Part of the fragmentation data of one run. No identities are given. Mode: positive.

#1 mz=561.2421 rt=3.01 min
mass/charge           I
    387.147       100.0
    249.074        96.5
    231.063        49.9
    337.117        36.0
    388.152        20.7
    213.052        13.1
    250.076         9.2
    405.155         9.1
    338.121         5.0
    389.158         4.6

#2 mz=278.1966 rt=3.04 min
mass/charge           I
    202.116       100.0
    123.122        64.9
    145.054        63.7
    216.132        28.3
    159.071        28.1
     81.073        25.2
     99.049        22.9
    258.181        18.5
    124.092        18.1
    171.131        17.2

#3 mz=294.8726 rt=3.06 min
mass/charge           I
    202.115       100.0
    145.056        67.7
    143.101        42.0
    123.122        40.1
    216.132        37.7
    159.071        24.2
    245.160        20.0
    169.105        19.1
     99.047        18.8
    203.117        18.8

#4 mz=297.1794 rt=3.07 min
mass/charge           I
    193.141       100.0
    202.115        77.9
    211.152        60.8
    145.055        52.0
    297.177        51.8
    295.161        35.7
    216.133        28.0
    123.122        26.0
    102.096        25.9
    159.071        20.1

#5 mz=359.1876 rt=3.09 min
mass/charge           I
    163.081       100.0
    235.095        79.3
    105.038        68.6
    217.083        50.5
    233.081        27.0
    199.072        19.6
    215.068        12.3
    164.086        12.1
    137.064        11.6
    161.067        11.4

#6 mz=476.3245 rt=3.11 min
mass/charge           I
    133.092       100.0
     89.063        81.7
    177.119        31.7
    459.296        12.8
    134.094         9.4
    216.130         6.7
    221.148         5.6
     87.048         4.6
     90.067         4.3
    107.075         3.8

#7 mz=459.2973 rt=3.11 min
mass/charge           I
     89.064       100.0
    133.091        68.8
    177.121        18.2
     87.047         6.8
     90.067         4.9
    233.083         4.4
    246.145         3.7
    251.139         3.7
    249.122         3.7
    131.078         3.6

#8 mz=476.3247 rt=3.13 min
mass/charge           I
    133.091       100.0
     89.064        78.8
    260.123        58.7
    233.089        40.0
    177.119        35.7
    265.151        26.1
    267.169        22.9
    103.043        19.9
    459.294        16.7
     87.049        15.9

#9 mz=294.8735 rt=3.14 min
mass/charge           I
    202.115       100.0
    102.096        71.7
    145.056        70.9
    123.122        57.0
    216.131        33.9
    159.072        23.8
     84.084        20.9
     81.074        19.5
     99.048        17.5
    143.100        12.9

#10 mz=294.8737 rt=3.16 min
mass/charge           I
    202.116       100.0
    102.096        91.4
    145.056        75.7
    123.121        56.0
    216.131        39.6
     81.074        30.5
     84.084        24.2
    159.073        23.6
     99.048        20.3
    203.120        13.2

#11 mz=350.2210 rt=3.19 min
mass/charge           I
    202.115       100.0
    143.101        76.9
    216.131        54.5
    145.056        50.9
    123.122        40.5
    159.072        27.5
     99.049        14.3
    102.095        14.1
    203.119        13.8
    115.044        12.7

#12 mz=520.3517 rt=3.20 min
mass/charge           I
    133.091       100.0
     89.064        69.4
    177.119        40.9
    503.325        17.8
    221.147         8.1
    134.095         7.5
     87.048         6.2
    178.123         4.9
    504.329         4.9
    265.173         3.8

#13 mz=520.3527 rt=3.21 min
mass/charge           I
    133.091       100.0
     89.064        80.3
    177.119        37.4
    503.324        13.6
    134.095         7.6
    221.148         5.8
     87.048         5.0
    504.329         5.0
     90.067         4.0
    178.122         3.9

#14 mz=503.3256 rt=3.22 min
mass/charge           I
    133.091       100.0
     89.064        95.0
    177.119        19.7
    265.152        13.7
    261.120        11.5
     87.047        10.7
    291.130        10.0
    233.091         8.4
    267.165         7.5
    131.075         6.2

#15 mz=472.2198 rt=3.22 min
mass/charge           I
    472.220       100.0
    454.208        42.1
    455.211        12.6
    158.090         5.9
    390.243         5.1
    408.257         4.6
    426.212         4.0
    171.099         3.9
    456.208         2.5
    225.112         1.8

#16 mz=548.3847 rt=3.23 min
mass/charge           I
    337.118       100.0
    307.164        43.3
    233.089        19.5
    338.121        15.8
    323.160        13.5
    133.092        10.5
    265.154         8.9
    286.103         7.5
    268.092         6.8
    321.147         6.7

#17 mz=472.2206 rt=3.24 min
mass/charge           I
    472.220       100.0
    454.209        50.0
    455.212        13.5
    390.245         7.2
    158.091         7.1
    171.098         7.0
    408.253         6.5
    275.095         4.8
    426.212         4.7
    211.142         3.9

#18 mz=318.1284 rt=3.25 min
mass/charge           I
    149.066       100.0
    150.070        56.5
    151.045        26.3
    105.038        26.1
    106.042        15.5
    243.100        13.1
    167.077        11.4
    177.061        10.4
    249.121        10.1
    285.112         9.3

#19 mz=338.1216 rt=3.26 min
mass/charge           I
    249.123       100.0
    167.076        62.5
    187.083        44.5
     98.980        29.6
    110.981        26.3
    128.992        26.2
    159.088        25.9
    116.991        20.7
    219.110        17.3
    147.002        16.1

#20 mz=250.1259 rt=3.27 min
mass/charge           I
    159.087       100.0
    129.076        66.8
    157.071        57.5
    204.086        57.0
    203.079        55.2
    144.064        50.2
    141.076        50.2
    128.068        43.8
    131.091        43.1
    170.080        41.0

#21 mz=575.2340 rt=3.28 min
mass/charge           I
    575.234       100.0
    249.122        22.0
    337.119        11.4
    365.153        10.0
    495.175         8.3
    250.124         6.5
    572.349         5.1
    181.056         3.5
    251.129         3.5
    233.092         2.9

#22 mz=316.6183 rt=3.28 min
mass/charge           I
    149.066       100.0
    105.038        37.7
    150.071        13.1
    249.122         4.2
     98.981         3.6
    167.079         3.4
    159.087         2.7
    106.041         2.7
    187.083         2.6
    128.992         2.3

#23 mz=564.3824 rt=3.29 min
mass/charge           I
    133.092       100.0
     89.064        56.4
    177.120        39.3
    547.355        20.1
    134.095         6.3
    221.149         6.2
    548.357         5.6
    131.076         4.7
    564.381         4.5
    175.105         4.3

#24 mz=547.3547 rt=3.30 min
mass/charge           I
    133.092       100.0
     89.064        87.5
    177.120        27.4
    337.120        26.0
    545.224         6.1
    338.122         5.8
     87.049         5.3
    307.164         5.2
    221.148         5.0
    178.123         4.8

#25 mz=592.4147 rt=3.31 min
mass/charge           I
    133.092       100.0
    337.119        65.5
    307.166        62.8
    592.412        44.3
    177.119        28.5
    365.151        27.4
     89.065        26.9
    547.352        23.7
    181.056        22.5
    351.191        20.9

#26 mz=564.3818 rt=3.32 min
mass/charge           I
    133.092       100.0
     89.064        62.9
    177.120        40.6
    249.123        32.1
    319.120        17.8
    307.164        15.2
    547.356        13.9
    267.167        13.3
    337.118        13.1
    321.147        11.2

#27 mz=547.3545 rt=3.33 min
mass/charge           I
    267.168       100.0
    319.120        83.8
    337.118        69.4
    307.165        56.8
     89.064        31.2
    301.108        28.2
    133.092        27.5
    545.287        26.0
    263.089        24.1
    177.120        17.6

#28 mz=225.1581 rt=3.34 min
mass/charge           I
    109.106       100.0
    151.118        81.3
    123.086        58.6
     97.069        36.5
    133.108        30.1
    105.075        29.6
     95.090        26.2
    107.090        25.6
     93.075        24.3
    109.069        23.5

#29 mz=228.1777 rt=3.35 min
mass/charge           I
    109.106       100.0
    151.119        72.0
    123.086        57.9
    107.090        50.1
    133.108        46.2
     97.069        41.3
     95.090        36.3
    105.074        30.8
     93.074        29.4
    121.106        25.6

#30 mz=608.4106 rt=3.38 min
mass/charge           I
    133.092       100.0
     89.064        49.0
    177.120        47.7
    267.169        32.8
    591.383        23.8
    221.147         9.9
    608.411         9.1
    592.387         7.8
    365.153         7.5
    134.096         6.7

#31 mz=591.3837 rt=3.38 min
mass/charge           I
    133.092       100.0
     89.064        70.5
    177.120        34.9
    267.167         8.9
     87.049         8.6
    134.096         8.6
    175.105         4.7
    221.150         4.3
    351.192         4.1
     90.067         4.1

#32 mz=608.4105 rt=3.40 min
mass/charge           I
    267.168       100.0
    133.092        65.9
     89.064        35.1
    177.120        23.3
    268.171        13.7
    365.151        12.7
    591.384        12.2
    221.149         4.4
    367.225         4.3
    134.094         4.2

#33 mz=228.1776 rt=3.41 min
mass/charge           I
    151.119       100.0
    109.106        90.9
    123.086        78.5
    133.107        63.5
     97.070        38.2
    107.091        38.0
     95.090        37.1
    121.107        30.4
    125.101        27.2
    149.139        26.5

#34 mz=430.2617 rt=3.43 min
mass/charge           I
    216.133       100.0
    159.072        37.8
    123.123        17.9
    115.044        16.5
    217.136        12.5
    430.261        10.2
    242.149         6.0
    102.096         5.9
     99.049         5.6
     81.074         2.9

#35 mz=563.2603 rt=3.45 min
mass/charge           I
    319.120       100.0
    301.109        33.3
    247.104        25.4
    263.091        24.6
    267.167        16.9
    245.080        14.3
    337.120        13.1
    320.123        13.0
    321.144         8.6
    305.144         6.7

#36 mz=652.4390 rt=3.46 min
mass/charge           I
    133.092       100.0
     89.064        52.3
    337.119        51.8
    177.120        44.2
    635.411        20.9
    652.439        12.6
    338.123        10.0
    221.148         9.7
    636.415         8.1
    134.096         6.8

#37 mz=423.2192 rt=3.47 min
mass/charge           I
    167.078       100.0
    193.094        10.8
    168.081        10.8
    163.083         7.3
    161.067         6.2
    181.094         4.0
    107.054         3.9
    131.055         3.8
    219.110         3.4
    133.070         3.0

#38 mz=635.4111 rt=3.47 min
mass/charge           I
    133.092       100.0
     89.064        79.1
    177.120        42.7
    321.146        23.5
    291.132        20.1
    351.191        19.6
    323.159        15.2
    337.118        15.0
    365.153        10.8
    353.210        10.7

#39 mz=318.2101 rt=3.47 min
mass/charge           I
    149.066       100.0
    150.070        71.9
    105.038        43.3
    240.095        24.3
    167.077        20.8
     89.065        20.5
    167.041        20.4
     99.048        15.9
    106.042        14.9
     73.032         9.6

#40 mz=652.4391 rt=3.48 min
mass/charge           I
    337.119       100.0
    133.092        43.9
     89.064        31.9
    177.120        20.4
    338.123        18.6
    307.165        12.9
    635.412         8.6
    652.442         5.8
    351.195         4.6
    353.210         4.4

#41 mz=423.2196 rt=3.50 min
mass/charge           I
    167.078       100.0
    193.095        14.9
    423.220        13.9
    168.081        12.6
    163.082         6.6
    161.068         5.9
    180.997         5.8
    205.095         5.2
    421.238         5.1
    219.111         5.0

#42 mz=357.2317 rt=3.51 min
mass/charge           I
    216.133       100.0
    202.117        96.0
    159.072        76.4
    143.102        70.4
    105.038        57.1
    163.084        53.1
    145.056        45.8
    123.123        43.8
    115.044        32.1
     99.049        26.9

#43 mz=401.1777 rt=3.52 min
mass/charge           I
    211.104       100.0
    217.096        17.4
    383.178        14.8
    167.079        14.7
    315.102        11.7
    229.102        11.5
    212.105        10.9
    249.105        10.2
    263.092         8.2
    247.110         8.0

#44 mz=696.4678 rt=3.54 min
mass/charge           I
    133.092       100.0
     89.064        52.2
    177.120        49.0
    679.439        21.6
    696.467        18.3
    511.245        17.0
    221.149        11.9
    680.442         7.7
    175.104         7.1
     87.049         7.0

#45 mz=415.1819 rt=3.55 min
mass/charge           I
    263.092       100.0
    245.081        87.6
    227.070        27.2
    246.084         9.4
    281.104         7.7
    264.095         7.6
    209.058         6.6
    415.184         6.1
    189.050         3.5
    228.074         2.9

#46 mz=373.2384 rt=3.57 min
mass/charge           I
    135.123       100.0
    193.167        69.6
    109.107        67.9
    211.179        43.2
    175.156        42.4
    137.103        26.8
    151.155        26.5
    133.107        17.8
    123.086        14.9
    119.092        14.4

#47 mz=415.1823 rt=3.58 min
mass/charge           I
    263.092       100.0
    245.080        89.9
    227.069        37.6
    173.068        28.7
    217.094        17.5
    145.071        14.5
    167.079        13.9
    205.096        13.6
    190.069        13.1
    209.059        12.4

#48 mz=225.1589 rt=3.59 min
mass/charge           I
    207.147       100.0
    149.104        36.6
     93.075        24.8
    119.093        23.9
    150.110        22.4
     99.049        20.6
    135.086        19.7
    121.071        18.0
    105.039        16.1
    105.075        15.6

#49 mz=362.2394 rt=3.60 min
mass/charge           I
    163.082       100.0
     89.064        83.3
    105.039        66.7
    133.093        61.0
     73.033        26.7
    177.122        21.5
     80.059        16.5
    102.073        14.8
    164.087        14.7
    172.142        13.5

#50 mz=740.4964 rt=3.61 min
mass/charge           I
    133.092       100.0
    498.224        54.5
    268.109        48.9
     89.064        43.4
    177.120        38.1
    498.726        35.7
    723.472        23.7
    740.499        22.3
    107.054        14.7
    499.228        13.9

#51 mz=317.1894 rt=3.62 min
mass/charge           I
    107.054       100.0
    149.067        57.0
    133.071        23.8
    105.039        23.3
    147.088        11.2
    145.072         7.4
    187.121         7.3
    108.058         6.7
    150.071         5.8
    161.103         3.6

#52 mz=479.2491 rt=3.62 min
mass/charge           I
    107.054       100.0
    187.120        29.0
    133.071        27.4
    147.088        17.2
    281.166        14.1
    108.058         9.5
    161.104         8.8
    149.067         6.7
    188.125         5.6
    145.072         5.4

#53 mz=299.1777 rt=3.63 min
mass/charge           I
    107.054       100.0
    237.103        30.6
    211.085        26.9
    209.126        19.2
    231.101        15.9
    297.177        14.4
    249.161        14.2
    133.071        12.0
    125.065        11.8
    223.087        10.4

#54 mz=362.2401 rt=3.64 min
mass/charge           I
    345.196       100.0
    163.083        80.3
    105.039        45.3
    233.103        30.8
    167.077        14.4
    346.201        13.5
    164.088        11.6
    154.129        10.5
    205.069         9.0
    107.056         8.4

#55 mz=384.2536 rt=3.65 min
mass/charge           I
     89.064       100.0
    133.093        81.7
     73.033        42.7
    205.140        27.1
    102.072        20.5
    183.158        18.5
    177.121        16.2
    156.146        15.8
    124.087        15.0
    382.244        14.6

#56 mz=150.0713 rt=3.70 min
mass/charge           I
    105.041       100.0
     95.055        30.9
     77.044        23.0
    106.044         8.6
     96.058         2.3
    150.071         2.0

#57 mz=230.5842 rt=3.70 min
mass/charge           I
    105.040       100.0
    215.034        70.7
    149.068        56.2
    197.023        47.1
    179.011        23.5
     95.055        12.2
    106.043        10.8
    161.000        10.8
    150.072         8.9
     77.044         7.7

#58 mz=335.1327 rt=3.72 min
mass/charge           I
    230.083       100.0
    105.040        86.9
    215.034        59.7
    285.080        50.5
    197.023        36.4
    267.068        33.3
    163.037        21.1
    179.011        20.3
    149.068        19.6
    207.065        16.4

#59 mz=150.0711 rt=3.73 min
mass/charge           I
    105.041       100.0
     95.055        32.4
     77.044        24.2
    106.044         7.6
     96.058         2.3

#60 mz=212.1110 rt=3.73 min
mass/charge           I
    105.040       100.0
    149.068        48.6
     95.055        10.6
    106.043         9.3
     77.044         6.4
    150.071         5.2

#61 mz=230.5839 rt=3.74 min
mass/charge           I
    105.040       100.0
    215.034        71.2
    149.068        50.5
    197.023        42.7
    179.011        22.6
     95.055        14.0
    106.043         8.9
    160.999         8.6
    150.071         7.5
     77.044         7.3

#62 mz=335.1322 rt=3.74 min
mass/charge           I
    105.039       100.0
    230.083        85.4
    215.034        65.8
    285.080        50.1
    197.023        41.9
    267.069        29.5
    149.068        28.8
    163.037        21.4
    179.012        19.0
    181.048        17.3

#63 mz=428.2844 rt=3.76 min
mass/charge           I
     89.064       100.0
    133.093        94.3
    102.073        48.1
    105.040        38.7
    233.091        29.4
    177.122        27.9
     73.034        22.7
    229.060        20.6
    124.088        16.9
     80.059        15.5

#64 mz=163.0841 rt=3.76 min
mass/charge           I
    105.040       100.0
     95.055        36.9
     77.044        15.0
    100.998        13.2
    137.018         7.5
    119.004         5.7

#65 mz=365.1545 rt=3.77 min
mass/charge           I
    349.217       100.0
    365.155        73.7
    105.039        36.1
    215.037        35.0
    267.065        28.8
    285.077        26.4
    363.197        21.7
    347.200        19.2
    350.221        18.2
    149.067        17.4

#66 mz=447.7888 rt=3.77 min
mass/charge           I
    133.093       100.0
     89.064        98.5
    233.089        59.2
    177.122        52.5
    234.093        35.0
    425.240        28.7
    144.086        27.2
    235.096        27.2
    277.111        24.1
    149.068        21.2

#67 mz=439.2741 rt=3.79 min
mass/charge           I
    233.090       100.0
    437.270        14.6
    231.109        11.7
     89.065         9.3
    133.093         8.8
    283.040         8.2
    234.095         5.5
    149.068         5.1
    263.093         4.2
    181.056         3.5

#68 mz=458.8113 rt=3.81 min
mass/charge           I
    133.093       100.0
     89.065        98.4
    251.175        44.6
    233.090        44.4
    177.121        36.7
    102.073        18.4
    124.088        16.7
    146.101        12.0
     80.059        11.6
    299.074        11.3

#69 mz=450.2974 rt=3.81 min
mass/charge           I
    133.093       100.0
     89.065        96.8
    177.120        26.5
     73.034        25.6
    102.073        25.3
    124.087        21.4
     87.049        19.6
     80.059        17.3
    233.092        17.0
    149.068        10.9

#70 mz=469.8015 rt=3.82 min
mass/charge           I
    133.092       100.0
     89.065        79.9
    177.122        51.9
    467.285        40.7
    261.124        23.1
    144.084        22.7
    233.088        18.7
    102.073        17.5
    251.094        17.0
    447.259        15.5

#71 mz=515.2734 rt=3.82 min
mass/charge           I
    305.152       100.0
    133.108        62.2
    191.153        60.6
    137.104        45.4
    233.092        29.8
    307.166        28.3
    307.202        24.3
    149.141        20.2
    127.045        17.7
    107.090        17.7

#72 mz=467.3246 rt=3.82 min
mass/charge           I
    133.093       100.0
     89.065        83.7
    177.121        72.0
    465.268        39.1
    144.084        24.4
    447.255        21.8
    124.089        16.4
    261.125        13.0
    265.154        12.9
    233.087        12.8

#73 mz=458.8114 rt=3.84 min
mass/charge           I
    233.090       100.0
     89.064        72.8
    133.093        66.9
    251.177        31.7
    177.121        24.9
    105.039        19.7
    263.093        19.4
    285.080        17.9
    249.157        16.9
    149.068        13.4

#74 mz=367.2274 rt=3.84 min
mass/charge           I
    367.227       100.0
    251.137        63.1
    365.212        45.3
    349.214        24.9
    365.157        18.7
    215.034        16.4
    293.149        15.2
    197.023        14.1
    233.126        10.8
    309.183         9.6

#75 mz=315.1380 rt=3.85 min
mass/charge           I
    149.067       100.0
    105.039        37.6
    156.084        21.1
    158.016         8.9
    150.070         8.4
    108.050         8.3
    313.096         5.6
     92.055         4.7
    157.089         4.7
    106.042         3.8

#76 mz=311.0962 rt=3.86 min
mass/charge           I
    156.085       100.0
    156.020        40.3
    108.050        38.4
     92.055        21.1
    311.096        17.0
    245.115        12.0
    154.069        10.6
    155.076         7.9
    173.067         7.5
    218.034         6.9

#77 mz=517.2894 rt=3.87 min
mass/charge           I
    135.124       100.0
    193.169        95.3
    211.180        83.2
    109.107        56.5
    175.157        55.9
    127.046        31.9
    133.109        23.4
    151.156        20.8
    137.104        20.2
    103.044        18.2

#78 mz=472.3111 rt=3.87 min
mass/charge           I
    133.092       100.0
     89.065        85.0
    177.120        28.8
    149.069        20.2
    102.073        20.1
    265.156        19.6
    469.295        19.6
    469.278        17.3
     73.032        16.7
    233.088        16.0

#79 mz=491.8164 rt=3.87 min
mass/charge           I
    133.093       100.0
     89.065        77.3
    177.122        60.1
    102.074        22.9
    144.085        21.9
    233.091        19.3
    285.078        17.1
    221.150        14.4
    251.095        13.5
    262.137        12.5

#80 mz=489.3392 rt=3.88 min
mass/charge           I
    133.093       100.0
     89.065        71.0
    177.121        55.5
    303.156        32.9
    281.189        21.4
    301.111        17.6
    144.085        17.5
    279.168        16.7
    281.147        15.0
    155.108        14.6

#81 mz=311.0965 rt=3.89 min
mass/charge           I
    156.085       100.0
    108.050        38.4
    156.020        38.1
     92.055        21.7
    311.097        14.4
    154.069        11.6
    245.116        10.6
    155.077         8.1
    173.067         7.7
    218.034         6.9

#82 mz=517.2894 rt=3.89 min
mass/charge           I
    211.180       100.0
    193.169        99.3
    135.124        99.1
    109.108        79.4
    175.158        69.7
    305.151        68.9
    127.046        47.1
    137.103        36.2
    133.096        32.0
    103.044        29.2

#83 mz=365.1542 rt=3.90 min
mass/charge           I
    215.034       100.0
    251.140        97.4
    365.155        88.4
    349.217        51.0
    197.023        48.7
    363.200        27.3
    179.011        25.6
    267.070        20.6
    347.201        18.5
    105.039        16.9

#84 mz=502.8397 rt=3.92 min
mass/charge           I
    133.093       100.0
     89.064        89.5
    177.121        46.2
    285.078        16.6
    233.090        15.6
    211.180        15.0
    277.115        14.1
    102.074        13.7
    124.088        12.7
     80.059        12.2

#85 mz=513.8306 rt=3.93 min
mass/charge           I
    211.180       100.0
    193.169        82.0
    135.124        77.6
    109.107        51.7
    175.157        44.4
    133.094        30.5
    127.045        28.5
     89.064        21.9
    151.156        19.8
    137.103        17.8

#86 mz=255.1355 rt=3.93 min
mass/charge           I
    149.068       100.0
    105.039        81.9
    121.034        18.3
    123.086        14.5
    141.099         9.5
    155.113         9.5
    151.084         7.8
    137.104         7.7
    215.034         7.6
     95.055         7.3

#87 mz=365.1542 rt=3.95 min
mass/charge           I
    365.156       100.0
    215.034        48.2
    363.194        44.2
    197.024        41.1
    277.109        40.4
    349.215        38.7
    149.068        32.5
    174.082        29.5
    251.089        28.3
    105.040        26.2

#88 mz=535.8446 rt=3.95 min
mass/charge           I
    133.093       100.0
     89.065        69.4
    177.122        40.9
    144.085        25.8
    166.099        18.4
    533.319        13.5
    221.150        13.2
    124.087         8.9
    513.301         8.9
    102.072         8.3

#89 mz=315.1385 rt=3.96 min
mass/charge           I
    149.068       100.0
    105.039        40.8
    107.054        11.4
    150.071         9.7
    133.072         3.3
    106.043         2.7

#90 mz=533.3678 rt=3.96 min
mass/charge           I
    133.093       100.0
     89.065        62.2
    177.122        47.9
    144.085        28.8
    221.151        16.7
    124.088        14.7
    102.073        12.9
    233.092        12.2
     87.049        12.0
    305.151        11.6

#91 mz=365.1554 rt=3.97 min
mass/charge           I
    365.156       100.0
    363.195        49.7
    363.231        44.5
    105.040        27.7
    349.217        26.8
    215.034        24.8
    251.137        20.2
    347.202        19.9
     99.050        16.5
    149.066        15.9

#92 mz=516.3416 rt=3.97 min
mass/charge           I
    305.152       100.0
    133.093        35.4
    211.179        30.0
    193.168        25.5
    135.124        22.9
     89.065        20.1
    306.158        18.7
    233.089        18.6
    109.108        15.0
    145.058        12.7

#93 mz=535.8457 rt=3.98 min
mass/charge           I
    133.093       100.0
     89.065        76.5
    102.073        24.9
    124.087        24.9
    177.121        24.5
    337.122        19.8
    277.112        16.3
    325.143        15.1
     80.060        12.5
    146.101        10.7

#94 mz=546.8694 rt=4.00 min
mass/charge           I
    337.122       100.0
    133.093        39.8
     89.065        31.5
    338.126        20.4
    233.090        15.8
    177.122        14.1
    124.088         6.5
    335.199         6.0
    102.073         5.1
    155.109         5.0

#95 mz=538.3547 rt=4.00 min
mass/charge           I
    133.094       100.0
     89.065        92.2
    337.123        45.6
    124.088        34.0
    177.121        30.5
    102.074        25.9
    535.315        25.6
    325.177        20.5
     80.059        17.4
    261.114        17.1

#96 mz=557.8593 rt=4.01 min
mass/charge           I
    133.093       100.0
     89.066        60.0
    177.122        49.7
    144.085        29.3
    277.113        25.7
    259.101        19.3
    102.073        16.7
    221.148        15.1
    349.215        12.7
    124.087        12.2

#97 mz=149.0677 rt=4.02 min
mass/charge           I
    105.040       100.0
     95.054        34.4
     77.043        26.0
    149.066        15.1
    106.043         9.1
     78.047         2.2

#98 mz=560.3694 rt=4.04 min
mass/charge           I
    133.093       100.0
    337.122        90.7
     89.065        69.6
    177.121        36.4
    249.159        35.6
    124.087        27.2
    102.073        26.2
    335.197        16.0
    349.211        13.4
    149.068        13.2

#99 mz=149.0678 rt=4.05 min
mass/charge           I
    105.041       100.0
     95.054        31.4
     77.044        22.1
    149.068        16.3
    106.045         6.8
    103.060         4.5
    105.077         2.1

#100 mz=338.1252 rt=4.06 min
mass/charge           I
    215.036       100.0
    338.123        80.1
    105.037        51.6
    336.209        47.1
    123.087        40.1
    163.086        38.3
    195.161        37.3
    335.201        37.0
    322.219        36.2
    125.066        35.6

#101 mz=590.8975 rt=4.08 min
mass/charge           I
    133.093       100.0
     89.065        73.6
    177.121        40.8
    107.055        38.4
    307.184        31.8
    365.157        22.6
    131.058        16.9
    589.338        16.5
    349.194        15.8
    337.123        14.2

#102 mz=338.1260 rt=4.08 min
mass/charge           I
    336.202       100.0
    107.054        96.9
    338.121        75.1
    107.092        60.8
    133.109        59.4
    322.220        50.8
    219.030        49.1
    215.039        48.0
    197.020        39.7
    153.099        38.0

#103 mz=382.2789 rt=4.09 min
mass/charge           I
    382.276       100.0
    290.228        71.2
    308.239        12.8
    135.089        10.7
    291.228        10.0
    380.233         9.7
    262.229         9.0
    167.077         6.7
    151.083         6.6
    237.127         6.4

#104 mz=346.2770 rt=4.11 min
mass/charge           I
    105.039       100.0
    163.083        72.4
    155.116        44.0
    106.042        39.5
    164.086        32.1
    125.103        30.7
    233.163        29.2
    166.070        23.9
    121.109        23.7
    135.087        23.0

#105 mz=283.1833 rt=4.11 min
mass/charge           I
    107.055       100.0
    263.225        39.8
    211.086        35.1
    281.236        25.7
    105.040        20.7
    215.035        17.9
    197.022        17.4
    105.077        13.9
    264.226        13.9
    121.071        13.5

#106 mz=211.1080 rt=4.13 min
mass/charge           I
    105.040       100.0
    149.068        46.8
     95.055        11.4
    150.070         5.3
     77.043         4.5
    106.043         4.0

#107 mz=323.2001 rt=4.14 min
mass/charge           I
    323.200       100.0
    249.158        17.3
    321.184        16.3
    133.109         9.0
    215.036         8.0
    135.088         6.9
    321.143         6.0
     95.055         5.9
    306.220         5.9
    123.051         5.7

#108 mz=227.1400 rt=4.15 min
mass/charge           I
    105.040       100.0
     95.091        85.4
    163.121        80.1
    149.067        79.4
    135.124        72.0
    145.109        67.7
     93.076        61.4
    107.056        44.5
    107.091        40.1
     95.054        31.8

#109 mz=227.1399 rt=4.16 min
mass/charge           I
    105.040       100.0
     95.091        65.6
    149.068        63.3
    135.124        58.9
     93.075        53.9
    145.109        48.1
     81.075        43.8
    107.092        36.7
     91.059        34.1
    163.121        33.8

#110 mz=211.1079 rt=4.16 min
mass/charge           I
    105.040       100.0
    149.068        50.8
     95.054        11.7
    106.044         6.5
     77.044         6.0
    150.071         2.6
    105.077         2.1

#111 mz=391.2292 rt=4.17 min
mass/charge           I
    391.231       100.0
    389.271        75.5
    373.215        15.1
    389.217        13.4
    333.185        10.1
    251.137         6.6
    133.109         6.2
    125.104         6.1
    101.064         6.1
    245.149         5.3

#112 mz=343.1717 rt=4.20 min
mass/charge           I
    105.039       100.0
    163.084        99.6
    164.089        10.4
    106.044         8.5
    181.058         8.0
    153.101         6.7
    123.087         6.2
    125.103         5.0
    149.068         4.9
    127.120         4.7

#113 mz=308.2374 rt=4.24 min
mass/charge           I
    308.237       100.0
    290.226        78.3
    291.230        14.7
    179.140        13.0
    262.229        12.6
    136.083         6.8
    122.066         5.2
    192.148         4.2
    123.073         3.3
    263.233         2.4

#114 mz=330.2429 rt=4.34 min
mass/charge           I
    149.067       100.0
    209.127        53.8
    105.040        23.7
    125.066        22.3
    191.116        12.3
    127.119        11.1
    163.120        10.2
    295.204         6.9
    155.114         6.7
    181.131         6.4

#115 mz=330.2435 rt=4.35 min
mass/charge           I
    149.067       100.0
    209.128        47.2
    105.039        28.3
    125.066        19.5
    127.118        11.5
    191.116        10.5
    163.119         8.1
    181.131         7.4
    150.070         6.7
    121.107         5.4

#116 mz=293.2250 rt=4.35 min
mass/charge           I
    125.067       100.0
    209.128        42.0
     97.070        40.9
    163.119        39.7
    215.033        30.1
    127.119        29.6
    149.104        29.3
    145.108        23.9
     95.090        23.4
    121.108        22.4

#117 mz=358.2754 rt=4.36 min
mass/charge           I
    163.083       100.0
    105.040        82.8
    209.129        17.8
    149.102         8.3
    125.103         8.1
     95.091         7.6
    149.070         7.1
    127.116         7.1
    133.107         7.0
    119.091         6.9

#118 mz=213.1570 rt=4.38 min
mass/charge           I
    105.039       100.0
    149.066        35.6
     95.054        13.3
    106.044         7.2
    150.071         4.8
     77.043         4.7
     91.059         4.4
    135.124         3.9
    107.094         3.6
    133.108         3.1

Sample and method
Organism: Homo sapiens
Mass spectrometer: maXis
Study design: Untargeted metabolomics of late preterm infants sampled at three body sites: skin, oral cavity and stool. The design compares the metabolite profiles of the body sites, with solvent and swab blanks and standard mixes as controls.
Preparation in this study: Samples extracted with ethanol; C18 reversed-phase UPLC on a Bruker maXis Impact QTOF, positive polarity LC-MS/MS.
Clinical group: healthy late preterm infant
Method: C18 RP-UPLC maXis Impact positive mode
Material: oral cavity swab
